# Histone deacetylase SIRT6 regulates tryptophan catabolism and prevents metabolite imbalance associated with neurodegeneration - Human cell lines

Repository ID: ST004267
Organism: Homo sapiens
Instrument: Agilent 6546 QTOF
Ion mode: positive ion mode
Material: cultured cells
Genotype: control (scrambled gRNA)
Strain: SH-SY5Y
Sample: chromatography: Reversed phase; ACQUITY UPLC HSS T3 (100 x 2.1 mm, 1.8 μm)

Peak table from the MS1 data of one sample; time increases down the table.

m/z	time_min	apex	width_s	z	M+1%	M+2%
964.781	17.51	2.9e4	6	-	-	-
326.876	17.51	2.3e4	13	-	-	-
747.490	17.51	2.3e4	33	-	-	-
558.856	17.51	1.7e4	10	-	-	-
498.900	17.53	1.1e5	9	1	9	-
566.888	17.53	1.0e5	8	1	10	-
106.950	17.53	9.8e4	11	-	-	-
634.875	17.53	8.5e4	6	-	-	-
702.862	17.53	7.7e4	6	-	-	-
770.849	17.53	7.0e4	6	-	-	-
838.837	17.53	6.1e4	6	-	-	-
906.824	17.53	5.2e4	6	-	-	-
974.811	17.53	4.4e4	5	-	-	-
174.938	17.53	3.7e4	10	-	-	-
446.887	17.53	3.7e4	10	-	-	-
310.912	17.53	3.1e4	11	-	-	-
514.874	17.53	2.9e4	10	-	-	-
582.861	17.53	2.8e4	10	-	-	-
650.849	17.53	2.3e4	10	-	-	-
718.836	17.53	2.3e4	8	-	-	-
786.824	17.53	2.2e4	8	-	-	-
922.797	17.53	2.1e4	5	-	-	-
65.024	17.53	2.0e4	10	-	-	-
854.810	17.53	1.9e4	8	-	-	-
990.785	17.53	1.9e4	6	-	-	-
530.840	17.53	1.4e4	10	-	-	-
242.925	17.55	8.9e4	10	-	-	-
79.989	17.55	7.9e4	24	-	-	-
378.900	17.55	4.2e4	10	-	-	-
162.907	17.55	2.1e4	23	-	-	-
462.852	17.55	1.5e4	11	-	-	-
177.134	17.57	1.2e5	10	1	8	-
312.362	17.57	8.6e4	5	1	28	-
284.331	17.57	7.4e4	5	1	25	-
176.139	17.57	6.1e4	11	-	-	-
141.113	17.57	6.0e4	6	-	-	-
131.037	17.57	5.9e4	6	-	-	-
194.154	17.57	4.2e4	5	-	-	-
165.113	17.57	3.2e4	6	-	-	-
258.278	17.57	2.8e4	6	-	-	-
174.017	17.57	2.4e4	9	-	-	-
133.034	17.57	2.0e4	5	-	-	-
101.078	17.57	1.5e4	53	-	-	-
158.096	17.57	1.4e4	8	-	-	-
59.060	17.59	9.8e4	16	-	-	-
452.393	17.59	9.0e4	13	1	30	-
408.367	17.59	8.8e4	14	1	28	-
257.147	17.59	8.3e4	13	1	11	-
496.420	17.59	8.2e4	14	1	32	-
540.446	17.59	6.2e4	14	1	34	-
364.341	17.59	5.5e4	13	1	23	-
139.050	17.59	4.9e4	9	-	-	-
584.472	17.59	4.2e4	15	1	37	-
904.589	17.59	4.1e4	16	1	51	-
298.346	17.59	3.8e4	5	-	-	-
614.482	17.59	3.1e4	16	1	39	-
157.108	17.59	2.7e4	5	-	-	-
931.526	17.59	2.5e4	16	1	67	-
660.575	17.59	1.8e4	10	1	43	-
600.466	17.59	1.8e4	13	-	-	-
672.524	17.59	1.6e4	14	-	-	-
766.537	17.59	1.6e4	16	1	51	-
438.378	17.61	7.3e4	13	1	28	-
482.404	17.61	6.9e4	15	1	28	-
394.352	17.61	6.8e4	13	1	28	-
526.430	17.61	6.1e4	15	1	34	-
570.456	17.61	4.3e4	16	1	39	-
468.388	17.61	3.9e4	15	1	33	-
720.552	17.61	3.9e4	15	1	42	14
424.362	17.61	3.6e4	15	1	28	-
512.414	17.61	3.6e4	16	-	-	-
350.326	17.61	3.0e4	14	1	31	-
380.336	17.61	2.8e4	16	1	26	-
628.498	17.61	2.5e4	15	1	42	-
556.440	17.61	2.5e4	16	1	42	-
658.508	17.61	2.2e4	16	-	-	-
195.122	17.61	2.2e4	16	-	-	-
265.962	17.61	1.6e4	16	-	-	-
151.096	17.61	1.5e4	18	-	-	-
194.117	17.63	4.6e4	18	-	-	-
957.750	17.63	2.2e4	10	1	70	-
368.424	17.63	1.9e4	10	-	-	-
931.734	17.65	5.4e4	10	1	61	30
272.258	17.65	4.9e4	6	-	-	-
103.955	17.65	4.6e4	31	-	-	-
905.719	17.65	3.8e4	9	1	65	28
294.240	17.65	3.2e4	5	-	-	-
116.107	17.65	3.0e4	69	-	-	-
105.954	17.65	2.1e4	29	-	-	-
196.154	17.65	1.7e4	11	-	-	-
889.745	17.68	7.9e4	13	1	57	24
856.503	17.68	1.8e4	11	1	51	-
504.359	17.70	4.9e4	13	1	36	-
120.065	17.70	4.8e4	11	-	-	-
802.461	17.70	3.2e4	14	1	61	-
804.476	17.70	3.1e4	14	1	46	-
123.091	17.70	2.7e4	64	-	-	-
858.522	17.70	1.8e4	13	1	79	-
712.487	17.70	1.6e4	24	1	45	-
191.040	17.70	1.6e4	9	-	-	-
